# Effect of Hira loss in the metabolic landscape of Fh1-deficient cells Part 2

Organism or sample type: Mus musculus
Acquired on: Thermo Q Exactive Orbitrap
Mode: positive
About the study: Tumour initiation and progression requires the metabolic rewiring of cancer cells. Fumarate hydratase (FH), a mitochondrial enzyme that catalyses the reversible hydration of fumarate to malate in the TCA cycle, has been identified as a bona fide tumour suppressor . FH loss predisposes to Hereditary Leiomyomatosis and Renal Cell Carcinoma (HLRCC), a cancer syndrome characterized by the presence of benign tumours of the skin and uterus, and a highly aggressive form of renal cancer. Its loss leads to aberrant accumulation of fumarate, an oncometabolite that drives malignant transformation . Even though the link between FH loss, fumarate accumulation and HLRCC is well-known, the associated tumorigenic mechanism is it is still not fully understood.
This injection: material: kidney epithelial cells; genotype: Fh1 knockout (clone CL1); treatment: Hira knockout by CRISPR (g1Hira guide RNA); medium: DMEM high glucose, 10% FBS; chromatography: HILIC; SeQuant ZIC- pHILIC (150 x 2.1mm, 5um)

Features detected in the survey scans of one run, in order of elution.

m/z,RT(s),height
401.247,427,1.7e5
414.190,427,1.3e5
313.175,428,4.3e5
292.035,428,2.9e5
382.200,429,2.4e5
280.165,429,1.4e5
503.123,431,1.5e5
147.044,433,6.6e5
212.134,433,1.3e5
244.129,434,5.5e5
213.121,436,2.6e5
212.010,437,2.5e5
212.060,438,2.1e5
129.074,438,1.9e5
191.111,438,1.8e5
339.158,438,1.4e5
122.085,438,1.4e5
294.032,438,1.3e5
270.106,438,1.3e5
212.103,439,6.1e5
212.128,439,3.7e5
212.109,439,3.5e5
212.064,439,3.3e5
404.236,439,2.5e5
422.184,439,1.8e5
182.105,439,1.7e5
244.079,439,1.4e5
203.103,441,7.5e5
189.123,441,5.1e5
174.033,441,4.5e5
195.088,441,4.4e5
212.012,441,2.3e5
212.112,441,1.7e5
74.060,441,1.5e5
354.035,441,1.5e5
129.066,441,1.2e5
79.021,442,9.7e5
212.105,442,9.2e5
118.065,442,5.5e5
212.081,442,3.6e5
339.621,442,2.4e5
209.069,442,2.0e5
162.104,442,2.0e5
310.130,442,1.3e5
391.101,442,1.3e5
250.051,443,1.2e6
240.142,443,5.3e5
275.103,443,2.9e5
184.073,443,2.7e5
174.992,443,2.1e5
212.075,443,2.0e5
136.112,443,1.9e5
110.060,443,1.4e5
91.054,444,5.8e5
365.207,444,2.8e5
212.178,444,2.6e5
212.078,444,2.4e5
305.159,444,1.6e5
386.146,444,1.5e5
246.133,444,1.3e5
193.095,446,9.3e5
213.094,446,6.6e5
236.073,446,4.4e5
248.124,446,4.3e5
162.118,446,2.8e5
182.066,446,2.0e5
180.102,446,1.4e5
212.071,446,1.4e5
182.097,446,1.3e5
203.053,447,1.3e6
214.099,447,9.2e5
118.065,447,7.9e5
228.123,447,4.6e5
148.043,447,2.0e5
162.076,447,1.8e5
207.639,447,1.5e5
495.091,447,1.3e5
168.065,447,1.2e5
212.084,448,1.1e6
235.080,448,6.3e5
98.984,448,6.0e5
204.087,448,5.3e5
420.212,448,5.1e5
298.097,448,3.9e5
212.126,448,3.3e5
88.112,448,2.5e5
182.056,448,2.4e5
212.061,448,2.2e5
105.074,448,2.2e5
160.097,448,1.9e5
162.133,448,1.4e5
329.159,448,1.3e5
438.379,448,1.3e5
393.169,449,1.1e6
162.105,449,4.1e5
140.011,449,3.5e5
196.080,449,2.8e5
147.076,449,2.0e5
163.060,449,1.9e5
215.076,449,1.2e5
180.087,451,1.4e6
212.087,451,1.1e6
95.049,451,5.6e5
85.028,451,3.3e5
347.170,451,3.3e5
369.213,451,2.3e5
188.070,451,1.8e5
162.122,451,1.5e5
264.159,451,1.3e5
145.049,452,6.2e5
198.097,452,4.8e5
184.088,452,4.4e5
182.057,452,4.2e5
363.155,452,4.2e5
127.039,452,3.9e5
162.107,452,3.8e5
332.005,452,3.6e5
217.107,452,2.3e5
150.055,452,2.2e5
165.047,452,2.1e5
136.070,452,2.0e5
385.137,452,1.8e5
182.050,452,1.6e5
162.135,452,1.5e5
186.076,452,1.4e5
254.994,452,1.4e5
252.188,452,1.3e5
162.095,452,1.3e5
79.021,453,1.0e6
163.110,453,2.2e5
221.138,453,1.8e5
167.059,453,1.8e5
99.055,453,1.7e5
97.028,453,1.6e5
134.060,453,1.4e5
207.098,453,1.3e5
437.133,454,3.6e5
165.049,454,3.3e5
182.068,454,3.2e5
212.078,454,2.1e5
182.109,454,1.7e5
138.082,454,1.4e5
121.065,456,8.5e5
256.165,456,2.4e5
168.069,456,2.3e5
308.091,456,2.1e5
182.100,456,2.0e5
154.086,456,1.5e5
287.149,456,1.5e5
108.081,456,1.4e5
182.073,457,1.2e6
182.074,457,1.1e6
206.081,457,4.3e5
182.150,457,3.3e5
165.047,457,2.5e5
182.061,457,2.3e5
148.097,457,1.9e5
77.038,457,1.6e5
183.101,457,1.5e5
259.154,457,1.5e5
182.089,458,8.9e5
98.984,458,6.8e5
164.071,458,3.8e5
103.054,458,3.0e5
136.070,458,2.3e5
177.055,458,1.7e5
364.158,458,1.5e5
162.091,458,1.5e5
102.128,459,1.3e6
149.023,459,3.8e5
158.081,459,3.0e5
193.133,459,2.4e5
384.221,459,2.0e5
126.091,459,1.7e5
84.064,459,1.5e5
226.045,460,1.2e6
91.054,460,1.1e6
204.063,460,8.5e5
161.092,460,3.2e5
408.209,460,2.2e5
172.097,460,2.1e5
361.222,460,1.5e5
433.284,460,1.4e5
95.049,462,8.6e5
137.060,462,3.9e5
224.111,462,3.2e5
107.049,462,2.4e5
212.066,462,2.3e5
429.100,462,2.2e5
172.133,462,1.6e5
229.118,462,1.6e5
137.073,462,1.4e5
212.180,463,2.2e5
142.948,463,1.5e5
226.107,463,1.3e5
183.078,464,8.7e5
114.091,464,8.6e5
98.984,464,6.7e5
182.092,464,5.8e5
182.147,464,3.1e5
165.047,464,2.3e5
109.065,464,2.3e5
138.066,464,1.6e5
79.021,465,9.3e5
124.087,465,7.1e5
161.136,465,2.2e5
167.061,465,1.6e5
227.048,465,1.6e5
144.081,467,1.3e5
182.012,468,2.5e5
212.064,469,2.9e5
182.108,469,2.8e5
120.065,469,2.5e5
182.050,469,1.8e5
122.096,471,1.2e5
87.044,472,4.9e5
88.076,473,3.1e5
98.984,474,5.8e5
144.102,477,5.5e5
212.076,478,1.6e5
212.112,478,1.6e5
158.154,479,2.4e5
79.021,482,7.7e5
79.229,482,4.0e5
204.123,486,1.3e6
166.086,486,1.2e6
166.053,486,8.8e5
130.050,486,7.2e5
220.118,486,6.8e5
150.058,486,6.6e5
86.096,486,4.4e5
126.136,486,3.3e5
168.069,486,3.2e5
148.097,486,2.6e5
162.076,486,1.7e5
212.077,486,1.5e5
72.081,486,1.3e5
79.006,489,2.8e5
136.076,491,1.3e6
79.007,491,3.8e5
656.069,492,4.8e5
389.056,492,4.7e5
871.078,492,2.1e5
658.066,493,8.0e5
556.054,493,5.9e5
420.550,493,2.7e5
472.555,493,2.3e5
708.072,493,1.8e5
474.552,493,1.6e5
610.055,493,1.4e5
554.555,493,1.3e5
495.062,494,1.0e6
79.229,494,5.6e5
505.048,494,5.0e5
872.076,494,2.4e5
344.042,496,2.8e5
289.040,496,2.7e5
470.558,496,1.4e5
660.063,497,8.6e5
283.049,497,7.2e5
874.072,497,2.9e5
452.044,497,2.4e5
721.054,498,1.2e6
551.061,498,1.1e6
550.063,498,7.8e5
395.047,498,6.0e5
445.054,498,4.4e5
79.228,498,4.3e5
419.552,498,3.1e5
500.054,498,2.6e5
713.566,498,2.2e5
78.785,498,1.9e5
549.064,498,1.9e5
526.557,498,1.6e5
666.053,498,1.5e5
285.046,500,1.2e6
605.063,500,1.2e6
442.059,500,1.1e6
179.040,500,7.9e5
117.066,500,6.3e5
79.229,500,5.9e5
79.007,500,4.4e5
79.451,500,4.2e5
418.553,500,3.6e5
79.450,500,3.1e5
873.074,500,2.9e5
181.037,500,2.7e5
471.557,500,2.2e5
473.553,500,2.2e5
365.550,500,2.1e5
392.051,500,2.0e5
553.557,500,1.8e5
527.555,500,1.8e5
552.559,500,1.7e5
502.050,500,1.6e5
79.671,500,1.5e5
558.051,500,1.5e5
364.551,500,1.4e5
341.045,500,1.4e5
579.560,500,1.3e5
391.053,501,1.3e6
342.044,501,1.1e6
393.050,501,1.1e6
177.043,501,8.5e5
450.047,501,8.1e5
287.044,501,7.7e5
609.057,501,6.9e5
603.066,501,6.8e5
611.054,501,3.2e5
339.048,501,2.8e5
417.555,501,2.1e5
79.673,501,2.0e5
712.566,501,1.8e5
601.069,501,1.8e5
366.549,501,1.7e5
443.057,501,1.6e5
449.048,501,1.5e5
525.558,501,1.5e5
711.569,501,1.5e5
548.065,501,1.4e5
199.107,501,1.4e5
78.784,501,1.3e5
662.060,502,6.1e5
447.051,502,4.0e5
397.044,502,2.4e5
498.057,502,2.1e5
714.565,502,2.1e5
337.051,502,1.4e5
654.071,502,1.3e5
165.076,506,4.5e5
129.054,506,4.4e5
147.065,506,3.3e5
243.109,506,3.0e5
177.087,506,2.7e5
234.108,506,1.8e5
111.044,506,1.7e5
200.113,506,1.7e5
180.087,506,1.6e5
159.076,506,1.4e5
184.089,506,1.4e5
274.092,506,1.4e5
147.022,507,8.1e5
131.081,507,4.8e5
383.217,507,4.4e5
212.078,507,3.2e5
193.095,507,3.1e5
183.043,507,2.4e5
158.081,507,2.2e5
212.178,507,2.2e5
198.089,507,1.7e5
279.101,507,1.4e5
118.086,508,1.4e6
151.053,508,8.5e5
148.097,508,7.1e5
141.113,508,5.3e5
116.071,508,4.0e5
212.059,508,2.6e5
306.129,508,2.2e5
365.207,508,2.2e5
212.066,508,2.2e5
120.081,508,2.1e5
220.118,508,2.0e5
149.027,510,2.8e5
292.035,510,2.5e5
212.123,510,2.5e5
416.156,510,2.1e5
114.091,511,9.7e5
188.035,511,2.9e5
112.076,511,2.1e5
322.154,511,1.4e5
408.178,511,1.2e5
98.984,512,6.1e5
274.187,512,6.0e5
401.195,512,4.6e5
386.195,512,3.1e5
130.086,512,2.7e5
249.108,512,2.7e5
212.131,512,2.3e5
212.075,512,1.8e5
405.172,512,1.6e5
425.178,512,1.6e5
197.089,513,7.0e5
276.196,513,5.6e5
328.153,513,4.5e5
230.113,513,3.9e5
377.141,513,3.2e5
163.053,513,2.6e5
333.169,513,2.1e5
212.181,513,2.0e5
99.055,513,2.0e5
318.129,513,1.9e5
100.112,513,1.5e5
76.039,513,1.3e5
129.102,513,1.3e5
359.203,513,1.2e5
438.378,513,1.2e5
114.091,515,1.1e6
298.096,515,4.6e5
123.055,515,3.5e5
347.170,515,2.4e5
